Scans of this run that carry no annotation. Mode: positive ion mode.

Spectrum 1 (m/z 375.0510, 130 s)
++++ (> 70 %): 231.1248 / 301.1292 | +++ (30–70 %): 223.1561 / 228.1134 / 251.1496 / 273.1361 / 284.1022 | ++ (10–30 %): 166.0632 / 183.1489 / 211.1438 / 212.1404 / 221.1376 / 229.1199 / 230.1499 / 231.1552 / 232.1271 / 238.1662 / 242.1406 / 246.1429 / 252.1508 / 279.1462 / 281.9118 / 299.6732 / 312.1927 / 330.1937 / 336.8565 / 349.1978 / 367.2077

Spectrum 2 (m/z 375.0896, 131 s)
++++ (> 70 %): 231.1245 | +++ (30–70 %): 228.1131 / 273.1344 / 281.9079 / 284.1030 / 301.1294 | ++ (10–30 %): 166.0605 / 183.1498 / 211.1463 / 223.1553 / 229.1169 / 230.1494 / 232.1278 / 235.1197 / 240.1129 / 251.1507 / 256.1088 / 277.1497 / 282.1602 / 330.1914 / 349.1978 / 366.1784 / 367.2091 | + (≤ 10 %): 266.1624 / 274.1367 / 312.1898 / 331.1925 / 359.1814

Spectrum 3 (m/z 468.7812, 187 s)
++++ (> 70 %): 217.1367 / 346.1806 / 415.2267 | +++ (30–70 %): 233.1297 / 303.1441 / 346.6826 / 400.1966 / 414.2096 / 416.2266 | ++ (10–30 %): 172.1163 / 203.1169 / 218.1410 / 219.1297 / 234.1327 / 261.1234 / 278.1568 / 323.6662 / 337.6671 / 361.2101 / 387.2088 / 398.9112 / 401.2011 / 404.2320 / 415.7297 / 417.2241 / 420.7371 / 431.2356 / 433.2508

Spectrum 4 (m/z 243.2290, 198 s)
++++ (> 70 %): 187.1237 / 215.1177 | +++ (30–70 %): 166.0242 / 218.1580

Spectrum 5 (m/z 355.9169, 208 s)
++++ (> 70 %): 296.1347 / 314.1452 | +++ (30–70 %): 239.1146 / 290.1615 / 308.1714 | ++ (10–30 %): 199.1813 / 211.1191 / 221.1057 / 234.1252 / 245.1397 / 251.1497 / 263.1512 / 273.1359 / 291.1648 / 297.1402 / 309.1726 / 315.1485 | + (≤ 10 %): 166.0979 / 177.0878 / 193.1106 / 194.0904 / 195.0873 / 223.1548 / 247.1540 / 277.1720 / 280.1752 / 326.1815 / 352.2000

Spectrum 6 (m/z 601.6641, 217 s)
++++ (> 70 %): 233.1655 | +++ (30–70 %): 261.1604 / 375.2018 / 499.2589 / 599.3287 | ++ (10–30 %): 229.0953 / 234.1669 / 314.1715 / 374.2139 / 390.7510 / 427.2233 / 427.7093 / 481.2571 / 486.2556 / 487.2969 / 491.7437 / 494.2367 / 499.7583 / 500.2568 / 500.7539 / 511.2608 / 542.8014 / 561.2714 | + (≤ 10 %): 383.2048 / 436.2234 / 474.2087 / 543.2917 / 560.2672

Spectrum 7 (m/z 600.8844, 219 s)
++++ (> 70 %): 599.3292 | ++ (10–30 %): 314.1709 | + (≤ 10 %): 183.1244 / 211.1449 / 217.1189 / 223.1201 / 233.1646 / 320.1699 / 374.2124 / 439.2443 / 440.2475 / 446.2153 / 456.2716 / 474.2105 / 499.2566 / 499.7601 / 502.2777 / 571.2590 / 582.3032 / 583.3080

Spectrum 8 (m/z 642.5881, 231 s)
++++ (> 70 %): 279.1349 | +++ (30–70 %): 366.1654 | ++ (10–30 %): 249.1596 / 277.1536 / 280.1371 / 367.1698 / 640.3611 | + (≤ 10 %): 181.0968 / 185.0926 / 203.1014 / 211.1425 / 212.1053 / 213.1232 / 229.1563 / 250.1632 / 278.1597 / 281.1385 / 314.1710 / 316.1855 / 325.1860 / 327.2022 / 348.1532 / 364.1876 / 366.3653 / 368.1682 / 400.2270 / 405.2176 / 527.2783

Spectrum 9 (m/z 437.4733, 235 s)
++++ (> 70 %): 187.1451 | +++ (30–70 %): 197.1030 / 215.1378 / 310.1868 / 327.2142 / 367.2078 / 398.2317 / 409.9730 / 410.2227 / 410.4708 / 410.7243 / 428.2629 | ++ (10–30 %): 171.1131 / 225.1711 / 254.1622 / 258.1434 / 311.1880 / 390.9948 / 397.8933 / 410.9770 / 411.2345

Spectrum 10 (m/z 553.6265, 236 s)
++++ (> 70 %): 230.1136 | ++ (10–30 %): 231.1156 / 244.1291 | + (≤ 10 %): 197.1275 / 212.1026 / 213.0876 / 213.1246 / 229.1560 / 324.1923 / 325.1898 / 329.1819 / 440.2488

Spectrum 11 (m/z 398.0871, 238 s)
++++ (> 70 %): 326.7056 | +++ (30–70 %): 327.2064 | ++ (10–30 %): 327.7094 | + (≤ 10 %): 180.8908 / 213.1593 / 235.1202 / 240.1311 / 302.1494 / 317.6976 / 324.1473 / 328.2063 / 343.6911 / 356.1884

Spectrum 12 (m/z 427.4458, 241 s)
++++ (> 70 %): 215.1393 | ++ (10–30 %): 185.1654 / 216.1432 | + (≤ 10 %): 197.1300 / 213.1596 / 229.1558

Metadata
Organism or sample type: Sorangium cellulosum
Acquired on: maXis 4G
Strain: So ceGT47
Method: SPL-MS2
Medium: P medium
Extract: culture extract
Title: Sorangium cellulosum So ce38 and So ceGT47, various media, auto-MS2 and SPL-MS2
